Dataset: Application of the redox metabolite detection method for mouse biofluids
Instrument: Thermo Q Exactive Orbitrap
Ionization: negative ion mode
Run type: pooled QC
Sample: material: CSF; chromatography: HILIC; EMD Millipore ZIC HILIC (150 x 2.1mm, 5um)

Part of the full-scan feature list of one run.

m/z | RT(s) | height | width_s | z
226.018 | 113 | 3.2e5 | 9 | 1
333.013 | 113 | 1.8e5 | 9 | 1
422.997 | 115 | 1.1e6 | 9 | 1
379.007 | 115 | 8.9e5 | 9 | 1
408.981 | 115 | 7.5e5 | 9 | 1
364.991 | 115 | 6.9e5 | 9 | 1
153.997 | 115 | 3.3e5 | 11 | -
212.002 | 115 | 2.3e5 | 12 | -
318.998 | 116 | 1.8e5 | 9 | 1
91.022 | 116 | 1.3e6 | 24 | -
163.062 | 120 | 2.4e5 | 14 | -
239.060 | 120 | 1.9e5 | 24 | -
143.108 | 130 | 9.2e5 | 12 | -
94.981 | 136 | 3.5e6 | 9 | -
76.970 | 136 | 3.1e5 | 17 | -
91.022 | 141 | 1.3e6 | 30 | -
155.986 | 147 | 7.6e5 | 6 | 1
135.971 | 147 | 6.8e5 | 26 | -
115.076 | 147 | 6.4e5 | 30 | -
120.999 | 147 | 5.0e5 | 8 | -
192.013 | 147 | 2.6e5 | 8 | -
515.981 | 147 | 2.3e5 | 5 | 1
135.056 | 148 | 1.2e6 | 6 | 1
94.981 | 154 | 3.0e6 | 8 | -
143.108 | 154 | 8.9e5 | 17 | -
381.981 | 156 | 6.5e5 | 12 | 1
120.999 | 156 | 4.2e5 | 6 | -
91.022 | 160 | 1.4e6 | 6 | -
120.999 | 160 | 4.4e5 | 9 | -
93.035 | 160 | 2.4e5 | 36 | -
76.970 | 163 | 3.3e5 | 26 | -
94.981 | 166 | 3.4e6 | 5 | -
91.022 | 168 | 1.5e6 | 12 | -
120.999 | 169 | 5.0e5 | 5 | -
76.970 | 169 | 3.4e5 | 5 | -
95.980 | 169 | 1.9e5 | 69 | -
143.108 | 171 | 9.1e5 | 21 | -
89.024 | 171 | 2.4e5 | 57 | -
120.999 | 174 | 5.6e5 | 9 | -
94.981 | 175 | 3.5e6 | 23 | -
100.986 | 177 | 2.4e5 | 44 | -
157.014 | 180 | 1.9e6 | 14 | 1
381.970 | 181 | 3.4e5 | 16 | 1
148.994 | 181 | 1.8e6 | 80 | 1
135.971 | 181 | 6.5e5 | 17 | -
76.970 | 181 | 3.2e5 | 8 | -
446.971 | 181 | 2.0e5 | 40 | -
178.992 | 189 | 3.3e6 | 74 | 1
365.975 | 190 | 8.9e5 | 14 | 1
458.909 | 190 | 7.0e5 | 18 | 1
222.982 | 190 | 5.6e5 | 48 | -
410.960 | 190 | 4.1e5 | 15 | -
95.980 | 190 | 1.9e5 | 24 | -
110.991 | 192 | 3.2e5 | 6 | -
274.984 | 193 | 3.0e5 | 16 | -
91.022 | 195 | 1.4e6 | 24 | -
126.968 | 195 | 4.6e5 | 8 | -
100.986 | 195 | 2.4e5 | 36 | -
143.108 | 196 | 9.1e5 | 17 | -
187.025 | 196 | 3.4e5 | 15 | -
107.991 | 198 | 4.1e5 | 8 | -
91.022 | 202 | 1.5e6 | 52 | 1
120.999 | 202 | 5.2e5 | 9 | -
170.010 | 202 | 2.8e5 | 17 | -
426.937 | 204 | 1.6e7 | 15 | 1
94.981 | 204 | 3.8e6 | 11 | -
122.991 | 204 | 1.0e6 | 11 | -
183.066 | 204 | 5.4e5 | 12 | 1
93.035 | 204 | 2.4e5 | 42 | -
136.004 | 204 | 2.3e5 | 17 | -
448.919 | 204 | 2.1e5 | 15 | -
292.964 | 205 | 6.6e5 | 16 | 1
154.963 | 205 | 2.5e6 | 19 | 1
126.968 | 205 | 1.0e6 | 15 | -
338.958 | 205 | 3.9e5 | 15 | 1
142.963 | 205 | 2.2e5 | 17 | -
184.961 | 207 | 6.9e6 | 18 | 1
228.951 | 207 | 1.6e6 | 9 | 1
110.991 | 207 | 1.6e6 | 11 | -
123.009 | 207 | 2.1e5 | 15 | -
289.954 | 208 | 2.5e5 | 15 | 1
135.971 | 210 | 8.4e5 | 30 | -
822.913 | 210 | 2.5e5 | 9 | 1
531.943 | 211 | 1.9e5 | 10 | 1
135.030 | 213 | 1.9e5 | 146 | -
89.024 | 214 | 3.0e5 | 45 | -
110.991 | 217 | 5.2e6 | 10 | -
121.029 | 217 | 4.4e5 | 51 | -
140.982 | 219 | 2.0e6 | 7 | -
120.999 | 219 | 6.2e5 | 19 | -
115.076 | 219 | 5.6e5 | 91 | -
76.970 | 219 | 3.7e5 | 30 | -
87.045 | 219 | 2.8e5 | 208 | -
661.122 | 219 | 2.1e5 | 9 | -
417.951 | 219 | 1.8e5 | 9 | -
153.988 | 220 | 2.0e5 | 7 | -
372.957 | 220 | 1.8e5 | 10 | -
257.868 | 222 | 3.7e5 | 6 | -
259.966 | 222 | 2.2e5 | 4 | -
185.009 | 223 | 7.5e5 | 18 | -
258.998 | 223 | 5.7e5 | 10 | -
112.987 | 223 | 3.6e5 | 12 | -
258.020 | 223 | 1.9e5 | 9 | -
394.965 | 225 | 3.8e8 | 21 | 1
397.964 | 225 | 4.8e6 | 21 | -
260.992 | 225 | 3.6e6 | 19 | -
351.979 | 225 | 2.3e6 | 21 | -
812.923 | 225 | 1.2e6 | 25 | -
193.008 | 225 | 1.1e6 | 25 | -
151.981 | 225 | 9.1e5 | 10 | -
98.743 | 225 | 6.0e5 | 25 | -
257.870 | 225 | 5.2e5 | 10 | -
258.008 | 225 | 4.8e5 | 3 | -
394.754 | 225 | 2.7e5 | 4 | -
95.980 | 225 | 2.7e5 | 22 | -
531.943 | 225 | 2.1e5 | 3 | -
262.988 | 225 | 2.0e5 | 9 | -
343.967 | 225 | 1.9e5 | 9 | -
246.985 | 225 | 1.9e5 | 4 | -
138.020 | 226 | 4.2e6 | 22 | -
198.990 | 226 | 2.3e6 | 22 | -
170.995 | 226 | 2.0e6 | 21 | -
155.000 | 226 | 2.0e6 | 21 | -
793.941 | 226 | 1.5e6 | 19 | 1
171.988 | 226 | 1.2e6 | 23 | -
201.002 | 226 | 9.5e5 | 21 | -
416.947 | 226 | 7.5e5 | 50 | -
185.969 | 226 | 6.9e5 | 16 | -
177.979 | 226 | 6.9e5 | 25 | -
308.990 | 226 | 6.4e5 | 19 | -
398.956 | 226 | 5.8e5 | 25 | -
123.999 | 226 | 4.7e5 | 16 | -
206.990 | 226 | 4.1e5 | 22 | -
235.977 | 226 | 3.2e5 | 8 | -
78.906 | 226 | 3.1e5 | 22 | -
228.013 | 227 | 2.9e6 | 22 | -
261.996 | 227 | 5.3e5 | 15 | -
196.979 | 228 | 6.8e6 | 23 | -
199.010 | 228 | 3.7e6 | 22 | -
233.981 | 228 | 1.9e6 | 22 | -
204.979 | 228 | 1.6e6 | 22 | -
277.975 | 228 | 1.4e6 | 21 | -
216.979 | 228 | 1.3e6 | 22 | -
201.992 | 228 | 1.1e6 | 21 | -
228.979 | 228 | 9.0e5 | 7 | -
259.970 | 228 | 7.1e5 | 10 | -
257.934 | 228 | 6.6e5 | 4 | -
197.481 | 228 | 5.8e5 | 18 | -
257.955 | 228 | 4.9e5 | 13 | -
813.926 | 228 | 4.7e5 | 13 | -
261.520 | 229 | 3.5e5 | 21 | -
260.980 | 229 | 8.3e6 | 21 | -
153.993 | 229 | 3.1e6 | 22 | -
274.980 | 229 | 1.7e6 | 22 | -
155.993 | 229 | 1.3e6 | 25 | -
171.015 | 229 | 1.1e6 | 22 | -
123.994 | 229 | 8.4e5 | 23 | -
214.987 | 229 | 8.1e5 | 22 | -
258.091 | 229 | 6.3e5 | 7 | -
234.969 | 229 | 5.6e5 | 10 | -
111.994 | 229 | 5.1e5 | 21 | -
275.979 | 231 | 1.4e7 | 22 | 1
172.023 | 231 | 2.1e6 | 21 | -
124.994 | 231 | 1.9e6 | 22 | -
230.981 | 231 | 1.9e6 | 20 | -
139.985 | 231 | 8.4e5 | 19 | -
225.997 | 231 | 7.5e5 | 16 | -
134.007 | 231 | 6.8e5 | 21 | -
205.974 | 231 | 6.3e5 | 18 | -
202.987 | 231 | 6.0e5 | 12 | -
228.996 | 231 | 5.5e5 | 4 | -
124.987 | 231 | 5.4e5 | 18 | -
173.007 | 231 | 4.9e5 | 15 | -
229.016 | 231 | 4.8e5 | 9 | -
301.011 | 231 | 4.4e5 | 21 | -
212.018 | 231 | 4.4e5 | 18 | -
176.984 | 231 | 4.4e5 | 13 | -
188.984 | 231 | 3.9e5 | 13 | -
234.985 | 231 | 3.0e5 | 10 | -
257.982 | 232 | 7.3e8 | 21 | 1
138.986 | 232 | 9.1e7 | 22 | 1
229.987 | 232 | 7.4e7 | 21 | 1
152.989 | 232 | 4.9e7 | 22 | -
169.992 | 232 | 2.8e7 | 22 | -
197.987 | 232 | 2.7e7 | 22 | -
350.975 | 232 | 1.6e7 | 22 | -
303.974 | 232 | 1.1e7 | 20 | 1
122.991 | 232 | 1.1e7 | 22 | -
110.991 | 232 | 1.1e7 | 13 | -
200.018 | 232 | 5.4e6 | 22 | 1
261.980 | 232 | 5.3e6 | 20 | 1
242.982 | 232 | 3.8e6 | 22 | 1
213.992 | 232 | 3.1e6 | 22 | 1
205.987 | 232 | 2.8e6 | 21 | -
199.982 | 232 | 1.5e6 | 21 | -
261.973 | 232 | 1.3e6 | 15 | -
245.982 | 232 | 1.2e6 | 20 | -
215.995 | 232 | 1.2e6 | 22 | -
162.002 | 232 | 1.0e6 | 22 | -
151.981 | 232 | 8.4e5 | 15 | -
